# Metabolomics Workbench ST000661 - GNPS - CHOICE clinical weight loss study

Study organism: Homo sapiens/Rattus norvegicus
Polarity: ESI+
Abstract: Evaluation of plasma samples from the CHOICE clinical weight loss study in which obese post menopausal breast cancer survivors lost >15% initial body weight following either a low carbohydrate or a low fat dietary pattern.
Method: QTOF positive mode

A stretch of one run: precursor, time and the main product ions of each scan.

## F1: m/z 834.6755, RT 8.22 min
834.6779|1000,
805.1440|54,
632.6382|53,
614.6238|48,
184.0734|46,
518.8601|12,
794.5768|11,
392.3923|10,
768.5595|8,
832.0603|7,
693.6168|7,
764.5722|7,
832.0228|7,
537.4808|6,
561.4874|5,
575.5045|5

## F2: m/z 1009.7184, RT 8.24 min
815.7029|1000,
184.0733|126

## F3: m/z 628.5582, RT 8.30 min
628.5498|1000,
383.3158|315,
355.2833|315,
411.3470|202,
467.4134|138,
495.4424|118,
439.3758|67,
551.5075|62,
371.1058|56,
523.4801|55,
467.3812|39,
355.0648|32,
593.5169|23,
341.2984|20,
610.5874|15,
223.0609|14,
97.0991|14,
95.0890|14,
260.1341|14,
259.1286|14,
313.2846|13,
309.2819|13

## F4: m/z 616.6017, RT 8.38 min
616.6075|1000,
581.5443|414,
262.2540|346,
598.5999|142,
280.2709|85,
557.1631|85,
342.3057|48,
195.0403|45,
315.2827|43,
313.2711|35,
314.2745|32,
250.2511|32,
581.4061|29,
498.1432|27,
264.2747|26,
354.3738|23,
341.3029|15,
315.3568|14,
116.9683|13,
109.1023|13,
123.0780|9

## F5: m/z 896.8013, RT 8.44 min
599.5031|1000,
879.7430|309,
184.0732|119,
575.5031|76,
601.5193|68,
597.4866|58,
861.7358|27,
337.2751|21

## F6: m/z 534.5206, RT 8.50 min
534.5261|1000,
264.2701|496,
516.5162|304,
222.1580|49,
282.2850|42,
252.2623|13

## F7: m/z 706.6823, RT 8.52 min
706.6844|1000,
407.3152|616,
601.5278|595,
409.3341|539,
369.3558|128,
370.3577|123,
689.5833|114,
59.0638|109,
646.5136|44,
606.6502|43,
336.2168|43,
59.0723|35,
301.2214|30,
647.5739|30,
264.2764|28,
145.0863|28,
337.2263|21,
337.2444|21,
263.2375|19,
95.0896|17,
670.5488|15,
545.4957|14

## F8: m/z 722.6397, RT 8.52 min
369.3531|1000,
687.5715|123,
319.2276|91,
704.5995|60,
161.1317|40,
301.2162|38,
243.2108|29,
147.1165|27,
604.5123|23,
135.1169|21

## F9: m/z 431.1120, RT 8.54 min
237.0829|1000,
195.0360|578,
116.9678|143,
431.1109|94,
134.9799|37

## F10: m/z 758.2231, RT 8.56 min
758.2233|1000,
281.0514|200,
503.1082|156,
429.0896|107,
341.0177|87,
355.0703|68,
415.0380|62,
221.0842|38,
147.0657|21,
207.0322|16,
326.9680|15,
295.1053|13,
266.9977|11,
741.2031|10,
299.0639|10,
475.0008|6,
359.0309|6,
400.9825|6,
369.1230|6

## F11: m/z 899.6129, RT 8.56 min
602.5223|1000,
601.5205|528,
600.5065|494,
899.6168|459,
882.7635|436,
195.0359|297,
599.5029|294,
848.6981|79,
881.6052|60,
575.4990|46,
603.5513|36,
881.7529|35,
263.2347|25,
339.2921|23,
116.9694|22,
617.4955|21,
576.5131|20

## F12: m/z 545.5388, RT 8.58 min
545.5403|1000,
527.5332|966,
525.8679|45

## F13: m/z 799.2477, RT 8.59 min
411.0474|1000,
217.0174|678,
605.0759|337,
587.0538|182,
799.2504|168,
781.0865|73,
393.0381|25,
59.0638|24

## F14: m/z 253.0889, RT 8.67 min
195.0362|1000,
116.9686|890,
59.0643|471,
253.0895|89,
134.9794|66,
152.9891|42,
114.9531|31,
88.9378|25

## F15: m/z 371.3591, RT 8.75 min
371.3619|1000,
195.0359|954,
116.9682|551,
329.0089|282,
310.9990|197,
268.9482|128,
149.1292|71,
184.8546|68,
134.9783|63,
353.0496|61,
162.1376|58,
159.0158|56,
147.1167|47,
136.1227|45,
266.9988|37,
161.1326|37,
150.1303|36,
123.1145|34,
129.0642|33,
121.1013|32,
175.1492|30,
148.1168|30

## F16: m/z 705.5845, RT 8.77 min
369.3504|1000,
337.2330|386,
687.5578|281,
579.3513|198,
579.3715|141,
370.3543|113,
243.2173|106,
669.5704|101,
319.2254|87,
371.3588|75,
336.2165|72,
287.2852|66,
453.2173|62,
301.2158|51,
184.0697|40,
369.3248|37,
161.1302|37,
335.2183|36,
147.1136|35,
327.0768|26,
165.1579|25

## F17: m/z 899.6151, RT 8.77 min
602.5214|1000,
601.5184|574,
600.5057|563,
882.7625|422,
599.5024|293,
899.6097|257,
195.0355|214,
604.5381|44,
578.5123|28,
864.7526|27,
603.5345|26,
576.5097|25,
881.7695|23

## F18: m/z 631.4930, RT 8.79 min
631.4943|1000,
293.2090|105,
195.0353|42,
369.3498|42,
293.2331|33,
613.4894|30,
135.1144|26,
629.5052|23,
294.2115|19,
292.2924|13,
263.1915|12,
275.2085|9,
247.2175|9,
93.0749|7,
369.3687|7

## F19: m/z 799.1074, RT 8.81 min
411.0477|1000,
217.0183|628,
605.0769|303,
799.1070|186,
587.0502|148,
781.0881|107,
525.4786|40,
393.0352|26

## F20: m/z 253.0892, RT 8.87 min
195.0366|1000,
116.9685|854,
59.0639|458,
253.0905|79,
134.9791|66,
114.9531|33,
152.9901|26,
88.9383|22

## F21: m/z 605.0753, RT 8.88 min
217.0181|1000,
411.0464|836,
605.0732|167,
587.0610|74,
308.9282|64,
411.0112|25

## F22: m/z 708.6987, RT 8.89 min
708.6986|1000,
409.3313|237,
59.0639|160,
411.3495|122,
603.5358|110,
575.5043|83,
672.6266|80,
491.4128|58,
435.3489|57,
519.4440|53,
463.3764|35,
632.6299|34,
547.4729|30,
407.3233|25,
706.4591|20,
264.2686|18,
706.3613|15,
706.5019|11,
706.3786|9,
673.5773|9,
265.2515|7,
437.3654|7

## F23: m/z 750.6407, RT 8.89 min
750.6397|1000,
397.3855|279,
715.6165|66,
434.3575|36,
451.3391|34,
319.2276|29,
310.3069|28,
705.5111|26,
397.4136|25,
243.2049|24,
149.1342|21,
633.6257|16,
264.2696|16,
301.2124|15,
479.3725|14,
432.3765|13,
59.0682|12,
369.3589|12,
315.2999|11,
282.2782|11,
633.6417|11,
433.3567|9

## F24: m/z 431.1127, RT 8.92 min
237.0833|1000,
195.0362|688,
116.9682|207,
431.1090|64,
134.9787|29,
152.9880|25

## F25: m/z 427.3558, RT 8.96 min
427.3549|1000,
232.9962|319,
165.0917|251,
203.1060|195,
185.1161|194,
189.0962|155,
231.1416|135,
139.1076|95,
205.1240|92,
151.0781|79,
217.0170|71,
177.0910|64,
177.1041|64,
259.1658|52,
185.1329|44,
71.0849|41,
203.1360|34,
137.1265|19,
57.0706|12

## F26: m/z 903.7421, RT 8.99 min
903.7465|1000,
604.5394|261,
603.5353|150,
602.5247|67,
606.5520|49,
605.5472|38,
601.5187|31,
886.7919|27,
623.4999|18,
621.4887|12,
900.9399|9,
599.4997|8

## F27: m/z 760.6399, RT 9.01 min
760.6427|1000,
463.3794|420,
599.5047|257,
184.0725|199,
743.6247|100,
573.4899|50,
489.3955|34,
263.2386|26,
185.0763|19,
725.6163|19,
517.4269|16,
465.3831|12,
571.4647|11

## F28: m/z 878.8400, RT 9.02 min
579.5316|1000,
605.5483|941,
577.5199|710,
578.5240|552,
604.5389|313,
576.5092|99,
603.5369|93,
580.5396|66,
581.5437|65,
598.4907|51,
622.4950|43,
861.7787|43,
875.9354|43,
551.5093|42,
605.4803|41,
575.5103|40,
549.4893|31,
860.7222|30,
597.4899|29

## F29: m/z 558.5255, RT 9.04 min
558.5248|1000,
165.0916|439,
130.1613|249,
205.1259|19,
429.3774|14

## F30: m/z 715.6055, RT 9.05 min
715.5977|1000,
397.3861|279,
264.2654|93,
445.2021|80,
319.2290|40,
257.2292|28,
175.1512|25,
395.3684|21,
315.2993|18,
121.0997|15,
149.1350|8,
147.1155|6

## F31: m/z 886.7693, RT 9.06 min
886.7644|1000,
589.4836|243,
879.7452|151,
599.5032|106,
851.7175|56,
869.7310|56,
587.4994|53,
575.5037|48,
573.4866|42,
601.5195|41,
868.7115|41,
798.6351|36,
613.4798|28,
869.7660|27,
615.4940|24,
549.4895|22,
868.7563|22,
184.0724|16,
591.4963|14,
615.5209|13,
577.5229|13,
588.5006|13

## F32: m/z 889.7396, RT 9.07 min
854.7339|1000,
598.4915|123,
602.5269|74,
592.5333|67,
574.4918|65,
576.5066|63,
575.5046|63,
590.5229|54,
597.4892|47,
872.7496|32,
836.7225|30,
573.4868|28,
853.7242|26,
601.5209|25

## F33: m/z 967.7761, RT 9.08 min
184.0733|1000,
685.5661|169,
882.7629|159,
961.7499|126,
637.4798|112,
59.0659|103,
882.7465|102,
964.7579|75,
907.7779|71,
909.8018|66,
683.5591|61,
623.4943|60,
807.5978|55,
964.6782|53,
649.5152|51,
964.6404|49

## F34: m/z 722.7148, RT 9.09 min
722.7142|1000,
425.3661|293,
687.6263|181,
449.3609|176,
575.5001|118,
561.4945|109,
59.0638|101,
704.6821|87,
575.5204|79,
705.5128|70,
369.3519|69,
449.3845|63,
519.4415|60,
603.5428|48,
451.2203|42,
437.3680|41,
59.0722|40,
135.1192|30,
477.4021|29,
435.3510|27,
59.0798|20,
57.0763|20

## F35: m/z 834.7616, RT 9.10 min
184.0728|1000,
561.4902|882,
537.4899|809,
575.5073|733,
535.4688|321,
817.6976|293,
563.5048|202,
547.4710|191,
577.5275|188,
589.5150|127,
523.4733|118,
535.4393|108,
816.5819|97,
603.5344|78,
589.4897|78,
799.6917|77,
277.2233|77,
799.5785|74,
817.6594|70,
678.4709|56,
831.9244|53,
816.6705|53

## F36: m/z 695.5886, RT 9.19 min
695.5960|1000,
580.5392|230,
327.2511|121,
309.2400|77,
369.3524|59,
693.3848|13

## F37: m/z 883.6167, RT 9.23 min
883.6086|1000,
195.0361|996,
865.7538|124,
869.7238|108,
599.4989|103,
613.4822|98,
601.5184|73,
865.6025|64,
575.5127|63,
626.5149|54,
600.5098|50,
865.6978|44,
880.9647|40,
589.4971|40,
527.4732|37,
795.6039|34,
795.6299|34,
116.9688|33,
184.0737|29,
277.2137|26,
880.9791|24,
763.4940|23

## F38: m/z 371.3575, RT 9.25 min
195.0366|1000,
116.9686|541,
371.3597|426,
329.0082|244,
268.9491|126,
310.9997|86,
134.9814|75,
184.8554|74,
114.9530|62,
355.0698|49,
266.9991|41,
192.8970|38,
182.8426|37,
353.0436|32,
162.1447|25,
226.9020|24,
295.0045|23,
148.1191|22,
250.9699|21

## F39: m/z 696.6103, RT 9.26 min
369.3521|1000,
661.6182|160,
311.2215|139,
581.5456|72,
423.3853|69,
293.2109|64,
313.2741|61,
679.5669|39,
243.2106|38,
339.2884|36,
175.1496|32,
161.1309|29,
147.1174|28,
287.2728|25,
327.2596|25,
259.2443|23,
285.2437|22,
679.6169|22,
694.3875|20

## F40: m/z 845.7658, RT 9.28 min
548.4777|1000,
600.5087|590,
547.4742|502,
828.7175|355,
599.5021|239,
589.4835|229,
574.4904|136,
827.7170|113,
546.4654|105,
743.6273|91,
602.5240|91,
785.6675|80,
551.5096|75,
573.4915|73,
545.4584|67,
572.4771|57,
473.3356|53,
549.4910|47,
550.4922|44,
576.5022|41,
617.5137|38,
277.2137|33

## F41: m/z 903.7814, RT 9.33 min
604.5396|1000,
603.5350|548,
602.5232|227,
606.5522|206,
601.5201|142,
605.5490|124,
886.7930|86,
623.5024|77,
621.4888|54,
709.5539|54,
900.8830|42,
575.5044|28,
900.9492|23

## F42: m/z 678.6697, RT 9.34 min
660.6689|1000,
264.2683|354,
678.6724|234,
642.6505|79,
379.2866|53,
580.5558|51,
620.5040|50,
580.5298|31,
618.1922|30,
381.3038|27,
252.2702|24

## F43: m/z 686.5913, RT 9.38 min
384.3693|1000,
429.3661|779,
317.2077|438,
318.1991|402,
317.2266|309,
304.2320|202,
383.3791|170,
370.3602|167,
413.2932|118,
109.1012|60

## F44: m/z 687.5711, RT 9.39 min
369.3516|1000,
687.5693|940,
319.2249|317,
301.2096|56,
273.2613|46,
243.2106|38,
259.2409|34,
149.1384|34,
318.2109|33,
313.2956|33,
135.1177|32,
287.2606|31,
257.2271|30,
187.1105|25,
381.2751|24,
185.1320|20

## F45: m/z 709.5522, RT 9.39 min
709.5557|1000,
427.3571|170,
445.3672|128,
341.2097|95,
165.0915|43,
203.1075|23,
205.1212|20,
191.1051|15,
429.3717|15,
231.1398|13,
177.0899|10,
485.3565|10,
217.1225|9,
245.1539|8,
409.3419|8,
189.0911|8,
151.0747|8,
410.3376|7,
445.3306|6

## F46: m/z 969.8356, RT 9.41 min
969.8355|1000,
184.0722|131,
685.5618|23,
906.7441|14,
934.8035|10,
651.5314|9,
966.6878|9,
951.7385|8,
649.5178|8,
195.0362|8,
966.6566|7,
600.5278|7,
909.6779|7,
603.5528|7,
627.5355|6,
966.7530|6,
966.8134|6,
952.7641|6,
951.8074|6,
59.0623|5

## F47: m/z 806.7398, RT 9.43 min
806.7302|1000,
184.0736|179,
264.2695|116,
509.4575|87,
561.4916|87,
547.4777|65,
533.4536|59,
502.4971|58,
788.5863|38,
575.5089|33,
743.4587|31,
519.4374|31,
788.6744|29,
771.6565|27,
721.4793|27,
589.5146|25,
746.5150|19,
746.6258|18,
507.3977|17,
603.5317|16,
746.6606|13,
549.4799|12

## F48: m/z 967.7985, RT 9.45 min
967.8087|1000,
932.7809|291,
882.7629|209,
907.7650|91,
955.7631|69,
907.8026|58,
949.8413|46,
650.5230|45,
604.5372|44,
907.6760|42,
949.7700|39,
605.5504|37,
909.7573|35,
601.5322|33,
949.7153|31,
909.7936|30,
195.0352|27,
879.6679|25,
652.5452|21,
949.4240|21,
184.0756|20,
59.0656|19

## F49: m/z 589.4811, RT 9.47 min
589.4828|1000,
395.0735|130,
277.2168|68,
201.0426|55,
197.0812|48,
151.1157|23,
195.0321|22,
177.1275|14,
109.0986|14,
161.1315|13,
263.2431|13,
235.1003|12,
123.1149|12,
179.1448|11,
177.1698|11,
140.9872|9,
133.1012|9,
259.1998|9,
71.0911|7,
587.5987|6,
123.1192|6,
121.0985|6

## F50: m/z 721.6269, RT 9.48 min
721.6198|1000,
580.5596|351,
451.2223|159,
59.0635|117,
521.4745|60,
703.5734|47,
382.3517|17

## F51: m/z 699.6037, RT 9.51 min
699.6003|1000,
397.3853|259,
601.5148|222,
579.5398|168,
443.3554|107,
307.3051|59,
303.2347|33,
413.3208|33,
161.1334|30,
401.3425|28,
203.1107|23,
431.3638|19,
147.1150|18,
163.1504|17,
383.3027|16,
671.6119|16,
275.2677|13,
83.0896|13,
429.3670|13,
425.3333|12,
149.1398|12,
411.3272|12

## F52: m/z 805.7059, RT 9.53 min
805.7057|1000,
745.6215|199,
787.6688|147,
745.6487|78,
59.0654|78,
795.6478|65,
507.4328|52,
523.4788|46,
357.0727|38,
463.3020|37,
787.6043|36,
222.0510|34,
508.4467|32,
745.5160|31,
475.3327|31,
622.5017|21,
221.0451|21,
576.4979|21,
549.4991|20,
532.4130|20,
355.0775|16,
506.4297|16

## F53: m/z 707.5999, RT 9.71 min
707.6047|1000,
427.3589|230,
369.3503|166,
370.3541|165,
445.3690|145,
165.0917|143,
368.3451|119,
367.3351|105,
441.2950|79,
147.1195|61,
689.5953|47,
386.3545|47,
672.5712|46,
429.3686|43,
385.3455|38,
672.6199|35,
441.3129|34,
177.0935|28,
227.1759|27,
217.1223|24,
279.2280|20,
273.1820|20

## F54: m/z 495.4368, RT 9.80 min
495.4396|1000,
165.0912|101,
259.0681|57,
259.0744|38,
173.1002|10

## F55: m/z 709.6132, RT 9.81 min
709.6151|1000,
427.3572|330,
445.3695|238,
165.0913|94,
370.3553|56,
369.3543|47,
203.1063|44,
205.1217|35,
429.3741|29,
191.1068|26,
485.3601|23,
674.5836|21,
399.3729|21,
177.0890|20,
231.1360|19,
217.1203|18,
151.0762|16,
576.5198|16,
85.1034|15,
443.3155|15,
175.0764|15,
189.0910|15

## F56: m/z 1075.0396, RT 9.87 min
1075.0403|1000,
801.7711|201,
775.7577|169,
577.5225|112,
773.7394|77,
605.5513|64,
880.7516|52,
689.6440|25,
551.5068|22,
1027.8398|21,
579.5351|17,
1071.5696|16,
997.7828|12,
880.9965|11,
184.0715|10,
997.8215|9,
1058.0045|9,
633.5807|8,
1056.9930|7,
717.6801|7,
195.0357|7,
523.4788|5

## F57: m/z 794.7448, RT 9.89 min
521.4529|1000,
577.5159|991,
495.4395|604,
496.4459|578,
497.4492|561,
520.4468|516,
549.4838|500,
576.5097|467,
548.4778|206,
605.5457|180,
523.4732|145,
519.4424|141,
493.4184|116,
494.4333|114,
575.5065|106,
547.4765|68,
579.5304|66,
604.5402|63,
551.4993|62,
777.6877|60,
492.4204|49,
522.4609|40

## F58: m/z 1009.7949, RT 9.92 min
1009.8038|1000,
949.7309|182,
951.7432|133,
924.7133|51,
59.0648|41,
851.7186|40,
951.7761|27,
924.7471|21,
623.4956|13,
577.5231|12,
1006.5037|11,
1006.5644|11,
647.5032|9,
1007.8358|9,
605.5510|9,
603.5463|9,
601.5207|9,
851.6950|8,
992.8074|7,
551.4935|7,
793.5883|6

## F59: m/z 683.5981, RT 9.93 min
683.5987|1000,
427.3573|392,
445.3685|365,
165.0902|95,
203.1073|70,
205.1237|52,
231.1391|40,
191.1061|39,
177.0912|37,
245.1534|26,
217.1205|20,
579.5388|18,
175.0749|17,
459.3399|16,
426.0128|15,
189.0883|15,
409.3446|15,
219.1382|12,
371.3068|11,
315.2311|11,
151.0754|11,
399.3649|11

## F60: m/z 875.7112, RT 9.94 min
576.5083|1000,
602.5247|983,
578.5225|820,
575.5040|559,
577.5198|494,
601.5212|477,
858.7643|173,
604.5398|80,
603.5372|50,
873.0444|35,
263.2391|35,
595.4765|35,
840.7551|33,
873.6971|33,
574.4960|32,
573.4884|30,
265.2508|27,
600.5089|22

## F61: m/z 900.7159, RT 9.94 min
601.5208|1000,
603.5355|620,
883.7764|192,
602.5234|90,
599.5042|83,
600.5096|53,
897.9393|22,
865.7671|21

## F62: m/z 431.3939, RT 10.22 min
237.0832|1000,
195.0358|721,
116.9685|247,
165.0900|84,
166.0933|53,
134.9791|43,
167.0706|24,
164.0823|22,
152.9888|22

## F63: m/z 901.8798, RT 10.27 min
602.5214|1000,
604.5339|708,
603.5291|673,
601.5160|653,
884.7733|458,
600.5077|216,
599.5031|65,
866.7615|43,
898.9315|32,
605.5428|29,
263.2364|27,
628.5332|26,
877.7261|26,
606.5482|25,
577.5099|24,
578.5150|22,
627.5277|21,
265.2506|20
